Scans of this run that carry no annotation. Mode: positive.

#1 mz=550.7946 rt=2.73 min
m/z,rel_int [%]
127.0834,5
136.0714,26
155.0785,11
183.1473,7
213.0848,9
217.1323,10
230.1124,100
231.1148,12
235.1439,19
245.1275,7
263.1384,10
326.2110,4
337.2254,10
365.2194,19

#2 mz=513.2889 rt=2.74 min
m/z,rel_int [%]
84.0379,8
86.0897,10
101.0660,5
120.0755,15
171.1474,27
195.1118,6
199.1422,18
217.1333,14
227.1018,9
229.1530,14
245.1135,100
246.1152,9
342.1775,6
455.2666,14

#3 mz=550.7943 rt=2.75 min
m/z,rel_int [%]
86.0900,8
116.0658,8
136.0707,22
155.0786,23
183.1460,11
213.0852,9
217.1322,19
230.1125,100
231.1100,13
235.1428,15
263.1371,10
326.2085,16
337.2259,12
365.2200,25

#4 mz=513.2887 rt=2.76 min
m/z,rel_int [%]
84.0368,17
86.0899,15
116.0648,22
120.0744,16
171.1454,33
199.1408,17
215.1384,13
217.1328,19
227.1016,23
229.1519,71
230.1550,14
245.1127,100
246.1231,15
342.1849,13

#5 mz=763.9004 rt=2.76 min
m/z,rel_int [%]
136.0698,14
147.0725,15
155.0765,13
217.1340,6
227.1028,6
230.1097,7
231.1144,5
235.1441,5
244.1289,100
245.1320,15
252.1345,8
263.1377,5
337.2226,8
656.3158,13

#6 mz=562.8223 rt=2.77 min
m/z,rel_int [%]
118.0810,34
120.0757,24
171.1458,56
199.1058,29
199.1421,42
217.1321,23
227.1009,43
245.1258,19
292.1652,21
340.6920,20
342.1814,22
344.1811,100
405.2137,17
455.2655,22

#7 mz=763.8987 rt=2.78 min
m/z,rel_int [%]
86.0880,6
147.0697,6
155.0789,17
183.1467,12
217.1366,5
229.1524,6
244.1283,100
245.1236,11
263.1376,8
300.1197,7
337.2250,12
360.1949,7
365.2211,9
656.3257,9

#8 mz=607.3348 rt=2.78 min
m/z,rel_int [%]
86.0883,19
120.0738,14
127.0835,12
136.0732,28
155.0741,20
183.1466,16
185.1623,32
213.0831,13
213.1580,12
217.1312,13
230.1125,100
231.1149,17
233.1290,14
605.2241,13

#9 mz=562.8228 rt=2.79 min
m/z,rel_int [%]
118.0812,35
120.0758,28
171.1466,64
199.1059,30
199.1425,43
217.1327,25
227.1016,47
245.1273,21
292.1658,21
342.1836,23
344.1823,100
345.1848,19
405.2138,18
455.2656,21

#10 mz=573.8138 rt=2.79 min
m/z,rel_int [%]
116.0653,5
120.0767,4
171.1459,18
199.1428,14
215.1366,5
217.1359,5
245.1289,5
344.1760,4
426.2196,7
474.7447,100
475.2459,44
475.7501,13
480.2625,6
508.2380,6

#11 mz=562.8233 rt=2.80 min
m/z,rel_int [%]
84.0377,22
118.0816,48
120.0758,39
171.1467,75
199.1066,44
199.1420,52
217.1326,32
227.1019,58
245.1275,35
292.1654,29
340.6913,25
342.1811,47
344.1821,100
455.2664,36

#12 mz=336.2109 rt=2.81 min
m/z,rel_int [%]
86.0892,54
98.0531,10
120.0758,100
121.0780,8
126.0518,7
132.0966,27
167.1157,14
171.1470,38
183.1281,35
195.1102,15
199.1407,19
217.1331,15
279.1698,8
296.2003,12

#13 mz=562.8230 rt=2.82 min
m/z,rel_int [%]
84.0370,30
118.0806,43
120.0750,40
171.1469,77
199.1066,41
199.1430,44
217.1327,43
227.1024,45
229.1523,35
245.1279,40
292.1637,40
342.1815,35
344.1812,100
455.2686,33

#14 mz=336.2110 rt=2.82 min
m/z,rel_int [%]
86.0889,60
120.0750,100
126.0502,7
132.0980,21
167.1162,7
171.1450,36
183.1274,28
195.1113,12
197.1257,8
199.1434,20
201.1203,6
217.1302,9
296.1955,9
314.1850,17

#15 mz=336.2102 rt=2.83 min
m/z,rel_int [%]
86.0898,63
87.0924,15
120.0756,100
132.0964,48
169.1286,40
171.1465,23
182.1137,12
183.1297,23
184.1040,12
199.1404,32
212.1048,18
217.1370,13
229.1573,17
296.1923,18

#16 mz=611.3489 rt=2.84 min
m/z,rel_int [%]
86.0876,20
120.0762,16
136.0708,14
169.1320,23
197.1234,23
209.0849,14
214.0666,12
217.1351,14
245.1133,100
296.1993,15
395.2608,14
425.2620,11
427.2660,11
584.3257,11

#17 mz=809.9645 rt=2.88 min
m/z,rel_int [%]
86.0888,7
126.0492,6
195.1134,7
200.1362,14
228.1383,9
263.1382,39
264.1408,4
360.1915,100
361.1962,34
362.2016,5
409.2475,9
459.2632,16
537.3074,6
638.3526,5

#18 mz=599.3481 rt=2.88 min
m/z,rel_int [%]
86.0895,19
119.0779,31
120.0763,23
169.1276,21
196.0762,17
198.1280,18
230.1148,46
263.1317,20
331.1690,24
342.1819,29
360.1966,41
473.2802,100
474.2864,39
496.3120,22

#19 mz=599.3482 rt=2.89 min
m/z,rel_int [%]
86.0906,43
116.0680,35
197.1274,26
217.1323,20
230.1562,23
263.1384,20
310.2139,21
360.1941,26
376.2294,37
412.7468,22
440.2535,27
473.2771,100
499.5083,22
514.2314,21

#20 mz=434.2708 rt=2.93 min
m/z,rel_int [%]
86.0902,43
120.0746,28
132.0976,63
132.9460,17
169.1308,54
197.1240,55
233.1670,25
245.1301,32
246.9948,18
247.1587,27
263.1365,28
296.1999,61
367.2732,22
395.2638,100

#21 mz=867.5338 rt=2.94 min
m/z,rel_int [%]
86.0891,17
120.0748,23
167.1160,12
197.1260,59
245.1185,21
296.2000,18
360.1931,27
376.2248,25
427.2763,12
464.3510,13
473.2823,77
474.2856,27
513.0732,12
867.5420,100

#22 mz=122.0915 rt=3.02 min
m/z,rel_int [%]
103.0384,6
105.0639,100
122.0888,23

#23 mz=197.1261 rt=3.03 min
m/z,rel_int [%]
86.0559,4
98.0518,3
100.0689,5
111.0338,3
111.0830,3
113.0505,4
124.0754,5
124.1073,8
137.0988,3
141.0601,4
141.1322,10
154.0717,6
169.1301,6
197.1275,100

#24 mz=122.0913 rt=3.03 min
m/z,rel_int [%]
79.0472,11
97.0216,4
105.0636,100
106.0642,6
117.0192,7
122.0893,22

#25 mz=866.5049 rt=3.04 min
m/z,rel_int [%]
183.1448,10
197.1310,15
217.1304,27
279.1634,19
342.1779,18
343.1861,12
360.1882,13
376.2212,14
473.2746,100
474.2801,83
475.2817,17
480.9885,10
537.3160,12
572.3426,13

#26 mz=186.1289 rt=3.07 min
m/z,rel_int [%]
76.9954,16
79.0143,18
86.0948,18
93.0420,14
113.0155,16
125.0419,17
127.0876,19
128.0483,13
140.1065,17
143.0678,14
145.0998,54
163.1106,100
181.1222,35
184.0764,15

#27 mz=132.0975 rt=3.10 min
m/z,rel_int [%]
86.0898,100
90.9386,14
103.0498,6
111.0105,7
113.0555,7
113.9607,5
117.9328,6
120.0197,7
122.0159,3
127.0284,6
132.0983,27

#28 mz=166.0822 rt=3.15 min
m/z,rel_int [%]
84.9542,27
103.0481,10
105.0367,10
120.0751,100
120.9792,10
125.9791,11
139.1213,43
143.9944,10
147.0057,10
148.0781,10
149.0567,8
153.0985,8
162.0110,12
166.0806,8

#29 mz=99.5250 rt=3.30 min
m/z,rel_int [%]
79.0108,19
86.9967,26
88.0172,68
90.9438,13
96.0031,100
97.0230,14

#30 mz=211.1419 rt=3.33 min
m/z,rel_int [%]
84.9497,4
86.0860,10
98.0551,7
114.0898,3
127.0849,5
130.9942,3
141.0925,5
147.0999,4
154.0634,6
162.0055,8
183.1415,8
184.1476,5
209.1190,5
211.1437,100

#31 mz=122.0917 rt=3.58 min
m/z,rel_int [%]
79.0469,6
88.0176,25
91.0167,7
103.0358,3
105.0637,100
105.0880,8
122.0938,29

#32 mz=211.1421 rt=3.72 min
m/z,rel_int [%]
86.0892,11
87.0952,2
114.0927,2
138.1055,2
138.1227,3
140.0732,2
154.0657,2
165.9505,2
166.1309,2
171.1126,4
183.1476,3
187.0031,2
188.9190,2
211.1413,100

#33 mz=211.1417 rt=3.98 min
m/z,rel_int [%]
76.9181,2
85.0938,3
86.0899,12
98.0539,4
114.0865,4
138.1227,2
149.9384,5
153.0648,2
168.9383,3
177.0650,2
183.1502,5
189.0047,3
189.0829,3
211.1419,100

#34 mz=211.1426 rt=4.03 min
m/z,rel_int [%]
86.0654,2
86.0890,14
97.0586,2
98.0572,2
99.0591,2
130.9833,2
138.1232,4
154.0692,4
159.0299,2
162.0052,2
183.1490,10
194.1180,2
201.0033,2
211.1415,100

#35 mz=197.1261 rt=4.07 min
m/z,rel_int [%]
86.0886,3
98.0552,3
100.0676,3
126.9304,3
141.1334,3
144.9613,4
151.9735,3
154.0701,11
169.1435,4
170.0472,4
170.1336,3
174.9674,3
192.9429,3
197.1271,100

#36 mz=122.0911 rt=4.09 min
m/z,rel_int [%]
103.0464,6
105.0640,100
106.0673,12
109.0309,4
109.9450,6
116.9150,6
122.0918,24

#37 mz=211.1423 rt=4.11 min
m/z,rel_int [%]
84.9529,3
86.0894,11
87.0947,3
97.0964,5
98.0529,6
109.0570,3
114.0869,4
138.1221,4
183.1534,3
188.0202,3
193.1572,3
195.1363,3
209.1800,4
211.1416,100

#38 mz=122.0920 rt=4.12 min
m/z,rel_int [%]
88.0172,5
105.0649,100
122.0911,18

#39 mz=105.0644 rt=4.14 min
m/z,rel_int [%]
90.0131,11
103.0452,8
105.0667,100

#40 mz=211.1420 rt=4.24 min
m/z,rel_int [%]
86.0901,14
98.0530,7
99.0596,2
102.9630,3
138.1268,2
155.1502,5
156.1551,2
165.9534,3
183.1504,5
187.0611,2
189.0807,4
194.1189,3
205.0001,2
211.1420,100

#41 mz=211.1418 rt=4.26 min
m/z,rel_int [%]
86.0906,25
98.0550,3
114.0895,4
138.1229,3
151.1008,4
153.0622,3
154.0725,3
157.0145,3
166.1259,4
183.1467,7
185.1073,4
189.9921,4
208.1181,4
211.1423,100

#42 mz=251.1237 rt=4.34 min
m/z,rel_int [%]
148.0031,10
150.8989,7
150.9708,8
166.9722,9
195.1109,8
208.9538,6
210.0267,11
212.9177,16
233.0411,6
247.0828,15
249.1803,8
251.1213,100

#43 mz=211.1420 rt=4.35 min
m/z,rel_int [%]
84.9558,3
86.0892,16
88.9462,2
98.0565,5
114.0494,4
114.0855,3
154.0666,4
162.0066,3
169.0965,2
179.0845,3
183.1490,5
188.1185,2
194.1132,3
211.1414,100

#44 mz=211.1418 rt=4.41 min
m/z,rel_int [%]
84.9556,4
86.0890,15
98.0558,5
114.0858,3
144.0744,2
147.9448,2
162.8138,2
166.1237,2
177.8484,3
182.1353,2
183.1442,4
193.9816,2
205.9220,2
211.1419,100

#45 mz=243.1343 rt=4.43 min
m/z,rel_int [%]
101.9438,6
120.0752,18
130.0440,7
132.0998,7
153.0612,6
156.0307,10
183.1001,7
193.0357,8
197.1262,8
198.0434,8
214.2165,8
219.0899,12
241.0348,6
243.1353,100

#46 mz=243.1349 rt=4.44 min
m/z,rel_int [%]
111.0387,11
116.0641,11
120.0715,10
131.0092,11
154.0713,6
178.9959,9
197.0064,6
207.9647,10
209.0538,7
211.1412,7
219.9717,9
226.1740,18
239.0434,9
243.1353,100

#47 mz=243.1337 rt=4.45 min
m/z,rel_int [%]
98.9711,15
120.0742,33
126.0735,15
130.9962,15
141.0210,11
153.0594,12
154.0710,10
171.1143,13
174.8733,12
178.9938,11
197.0045,11
197.0890,15
233.0200,11
243.1323,100

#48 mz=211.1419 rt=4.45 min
m/z,rel_int [%]
86.0865,8
98.0558,7
99.0586,5
115.0893,4
127.0849,4
149.1028,6
154.0707,10
155.0756,4
164.0782,6
166.1195,6
171.1153,4
183.0112,6
207.9774,6
211.1419,100

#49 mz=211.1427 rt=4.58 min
m/z,rel_int [%]
86.0878,23
98.0513,3
114.0851,7
115.0922,2
131.9235,4
133.0137,2
154.0657,7
162.0017,5
167.0244,3
169.0752,2
169.0974,4
183.1466,12
211.1412,100

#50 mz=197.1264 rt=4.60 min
m/z,rel_int [%]
84.9523,4
98.0509,6
100.0695,5
110.9725,5
126.0724,4
141.1338,5
153.1006,3
154.0682,14
168.0645,4
169.1329,14
173.0718,5
179.0644,4
187.0987,5
197.1278,100

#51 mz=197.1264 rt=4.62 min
m/z,rel_int [%]
80.9418,6
95.0551,4
99.0584,6
100.0700,10
123.0692,5
146.9890,7
151.9770,4
152.0668,5
153.0605,4
169.1330,14
177.0264,5
181.0857,4
190.0907,5
197.1251,100

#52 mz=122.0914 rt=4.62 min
m/z,rel_int [%]
79.0491,11
103.0459,16
105.0639,100
106.0682,30
113.9521,14
122.0899,15

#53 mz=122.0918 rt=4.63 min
m/z,rel_int [%]
79.0483,6
88.0153,19
95.0531,5
98.0047,10
105.0277,9
105.0637,100
106.0622,9
115.9938,7
122.0919,19

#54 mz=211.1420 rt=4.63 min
m/z,rel_int [%]
86.0892,21
97.0680,3
98.0544,5
109.0153,6
114.0829,4
129.9280,3
151.0364,3
154.0703,17
166.9993,3
168.0642,3
178.0063,3
178.1043,5
183.1327,4
211.1411,100

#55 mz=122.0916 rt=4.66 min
m/z,rel_int [%]
78.9828,4
79.0460,2
79.0841,3
88.0147,11
97.0280,6
105.0633,100
110.0219,6
122.0917,37

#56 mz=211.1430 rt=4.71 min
m/z,rel_int [%]
86.0881,14
94.0348,4
98.0524,6
113.1009,4
114.0861,8
140.9943,4
154.0693,5
164.1235,4
183.1433,11
184.1504,4
188.0192,4
188.1480,4
200.0169,5
211.1413,100

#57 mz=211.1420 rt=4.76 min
m/z,rel_int [%]
84.9461,4
86.0900,10
93.0303,4
97.0484,3
98.0580,3
114.0872,3
133.0466,2
138.1237,3
154.0711,10
155.1519,3
167.0244,4
183.1438,6
194.1149,3
211.1422,100

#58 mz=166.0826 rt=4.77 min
m/z,rel_int [%]
77.0298,9
84.9498,21
84.9841,10
102.9657,11
103.0480,14
107.0434,12
119.0581,9
120.0769,100
121.0634,7
121.0807,11
139.0914,10
139.1179,7
143.9943,33
166.0808,31

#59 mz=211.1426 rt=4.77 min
m/z,rel_int [%]
86.0873,13
98.0527,5
110.0571,2
114.0836,3
122.9989,2
126.0863,3
138.1211,5
153.9858,2
183.1497,7
184.1591,4
193.0400,3
195.0943,3
207.0529,3
211.1415,100

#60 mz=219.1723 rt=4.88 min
m/z,rel_int [%]
120.0797,18
121.1000,11
125.0224,16
147.0709,9
150.0508,13
159.0086,9
161.1367,12
171.9824,15
173.9870,9
177.9403,8
204.1449,15
219.1699,100

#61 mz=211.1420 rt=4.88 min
m/z,rel_int [%]
84.9532,4
86.0899,16
98.0545,3
109.9200,3
114.0852,4
138.1216,4
169.0748,4
178.9989,4
183.1540,6
191.0547,3
196.1283,4
199.9589,3
205.0402,3
211.1412,100

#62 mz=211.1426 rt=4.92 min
m/z,rel_int [%]
86.0889,13
98.0530,11
111.0851,3
114.0853,6
132.9547,3
142.1201,3
149.0061,4
150.1068,4
154.0739,3
155.1486,3
183.1493,9
184.1116,3
189.9765,3
211.1414,100

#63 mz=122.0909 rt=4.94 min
m/z,rel_int [%]
90.5194,10
99.5268,16
105.0649,100
108.5316,10
122.0920,25

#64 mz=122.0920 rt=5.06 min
m/z,rel_int [%]
88.0173,13
97.0238,9
103.0481,3
105.0629,100
106.0912,6
107.0840,15
122.0910,23

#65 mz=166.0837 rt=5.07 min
m/z,rel_int [%]
84.9505,8
102.9642,14
103.0483,12
118.0582,4
118.9329,4
119.0709,3
120.0750,100
121.0729,9
124.0794,8
131.0452,8
135.0921,5
136.0511,6
138.9875,7
166.0820,23

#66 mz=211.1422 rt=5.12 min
m/z,rel_int [%]
83.0803,4
84.9564,3
86.0900,25
87.0857,4
127.0798,4
155.1500,3
166.1166,4
167.1536,3
168.1427,3
171.1096,3
177.0860,3
183.1525,7
191.0257,4
211.1414,100

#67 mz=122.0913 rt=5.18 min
m/z,rel_int [%]
79.0486,7
88.0101,9
98.0132,7
105.0641,100
106.0686,10
122.0930,42

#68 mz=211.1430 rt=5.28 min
m/z,rel_int [%]
86.0898,17
114.0838,4
127.0844,5
138.1208,11
139.1297,5
148.9990,3
153.0602,6
154.0654,4
155.1493,3
167.0166,4
184.1448,6
195.0736,6
204.9706,5
211.1413,100

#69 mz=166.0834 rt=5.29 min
m/z,rel_int [%]
84.9525,16
93.0588,2
102.9642,9
103.0482,4
107.0434,3
120.0748,100
121.0758,6
122.0371,2
131.0404,3
139.1186,4
143.0258,4
143.9957,4
162.0026,4
166.0834,30

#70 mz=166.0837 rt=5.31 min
m/z,rel_int [%]
84.9525,10
102.9617,6
103.0594,3
110.0536,4
119.0647,4
120.0762,100
120.9747,5
121.0806,8
131.0432,3
139.1305,4
149.0530,5
153.0602,4
161.0505,4
166.0839,19

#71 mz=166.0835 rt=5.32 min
m/z,rel_int [%]
83.0541,3
84.9519,19
107.0482,5
120.0763,100
121.0810,19
123.0827,4
124.0710,4
131.0481,4
138.9831,6
139.0862,3
140.1255,3
143.9922,5
150.0584,4
166.0818,31

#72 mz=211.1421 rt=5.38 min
m/z,rel_int [%]
84.9548,4
86.0892,18
98.0558,9
110.9684,4
114.1002,4
132.9742,6
134.9586,4
150.0707,4
176.0606,5
182.0269,4
183.1483,11
195.0094,4
209.0186,6
211.1414,100

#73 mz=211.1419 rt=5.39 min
m/z,rel_int [%]
86.0885,7
98.0522,3
110.0539,4
114.0848,2
138.1220,11
149.0545,2
154.0722,3
183.1411,3
184.1575,4
211.1422,100

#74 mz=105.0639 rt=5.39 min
m/z,rel_int [%]
84.0066,10
93.0130,13
103.0480,4
105.0640,100

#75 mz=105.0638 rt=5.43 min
m/z,rel_int [%]
77.0323,9
81.0293,7
103.0452,13
105.0642,100

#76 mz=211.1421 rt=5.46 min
m/z,rel_int [%]
86.0899,11
111.0076,4
114.0850,5
125.0697,4
138.1260,3
150.1357,4
154.0690,6
154.9850,3
155.0719,3
168.1629,4
175.1247,3
183.1454,4
198.0365,4
211.1413,100

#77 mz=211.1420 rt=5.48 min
m/z,rel_int [%]
84.9543,3
86.0885,29
87.0933,3
107.0797,3
125.0632,5
125.9810,3
127.0824,4
127.9192,5
143.0297,4
152.9471,4
166.1074,3
183.1448,16
184.1479,4
211.1446,100

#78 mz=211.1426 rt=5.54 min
m/z,rel_int [%]
84.9526,4
86.0889,10
98.0539,14
114.0863,8
115.9953,3
127.0806,3
154.0652,3
165.1286,4
166.0741,7
171.1102,3
183.1498,9
185.1131,5
193.9981,3
211.1416,100

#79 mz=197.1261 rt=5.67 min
m/z,rel_int [%]
122.0365,6
124.1078,8
128.0156,6
133.9585,4
152.0992,5
153.9382,4
154.0703,6
154.0974,4
162.0546,4
165.0048,4
169.1348,4
174.9870,5
190.9926,11
197.1273,100

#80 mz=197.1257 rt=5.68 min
m/z,rel_int [%]
74.9174,6
111.0227,6
113.0649,8
117.9246,8
124.1104,14
128.9843,8
136.9288,5
147.1063,12
153.0571,6
154.1171,5
169.1294,8
170.1352,7
191.9538,5
197.1271,100

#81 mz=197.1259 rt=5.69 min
m/z,rel_int [%]
97.0948,5
98.0483,12
115.9523,4
120.0761,7
123.0804,3
124.1070,11
125.1106,4
141.1329,3
141.9399,3
154.0693,10
169.1319,13
174.8622,5
185.0681,6
197.1274,100

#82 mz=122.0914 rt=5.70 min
m/z,rel_int [%]
79.0144,12
79.0468,22
88.0164,16
105.0630,100
107.0133,5
108.9938,14
120.0230,17
122.0939,43

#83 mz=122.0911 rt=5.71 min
m/z,rel_int [%]
79.0527,9
98.0026,11
105.0642,100
106.0647,7
122.0915,8

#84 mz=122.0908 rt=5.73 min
m/z,rel_int [%]
79.0476,6
82.0198,7
88.0175,10
104.0511,6
105.0642,100
105.9409,5
122.0891,31

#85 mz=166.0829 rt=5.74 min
m/z,rel_int [%]
84.9512,25
102.9640,4
103.0502,12
107.0439,8
120.0750,100
121.0807,6
122.0212,3
124.0865,5
141.9659,3
148.9389,3
149.0123,4
149.0552,10
162.0045,3
166.0847,16

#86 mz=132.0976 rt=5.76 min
m/z,rel_int [%]
74.9232,8
86.0902,100
87.0925,12
97.0029,39
98.1004,7
101.0023,7
106.0099,10
109.0196,9
111.0130,9
118.0158,8
120.0197,8
121.0284,9
122.0175,7
132.0979,51

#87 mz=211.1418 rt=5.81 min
m/z,rel_int [%]
81.0311,3
84.9566,4
86.0900,19
98.0518,14
152.0882,4
154.0704,4
161.0098,3
173.0092,3
182.9260,4
183.1456,11
193.8961,3
194.1201,4
198.0362,4
211.1422,100

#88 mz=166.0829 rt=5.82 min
m/z,rel_int [%]
84.9533,20
94.0611,7
102.9588,3
103.0591,4
114.0756,4
120.0508,5
120.0751,100
120.9749,4
121.0689,4
131.0429,11
140.0416,3
149.0562,13
162.0054,5
166.0858,24

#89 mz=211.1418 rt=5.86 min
m/z,rel_int [%]
86.0903,24
88.9495,4
98.0526,17
103.0493,7
114.0802,6
134.9384,6
154.0697,12
155.0719,7
155.1467,7
179.0961,4
183.1492,14
184.1447,6
211.1432,100

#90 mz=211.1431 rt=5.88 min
m/z,rel_int [%]
84.9493,3
86.0880,17
98.0521,5
125.9795,6
130.9964,3
139.0765,5
153.0626,4
155.0565,4
167.0533,3
167.1470,3
167.9811,5
171.1111,6
189.0804,4
211.1416,100

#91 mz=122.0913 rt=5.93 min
m/z,rel_int [%]
79.0452,8
105.0641,100
106.0694,12
120.0406,11
122.0904,28

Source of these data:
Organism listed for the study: Homo sapiens
Acquired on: maXis
Medium: tryptic soy broth
Material: culture supernatant
Extract: SPE, 100% methanol elution
Method: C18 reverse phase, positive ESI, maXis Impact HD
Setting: aerobic
Title: HMP cultures full set
Keywords: bacteria, cultures, gut
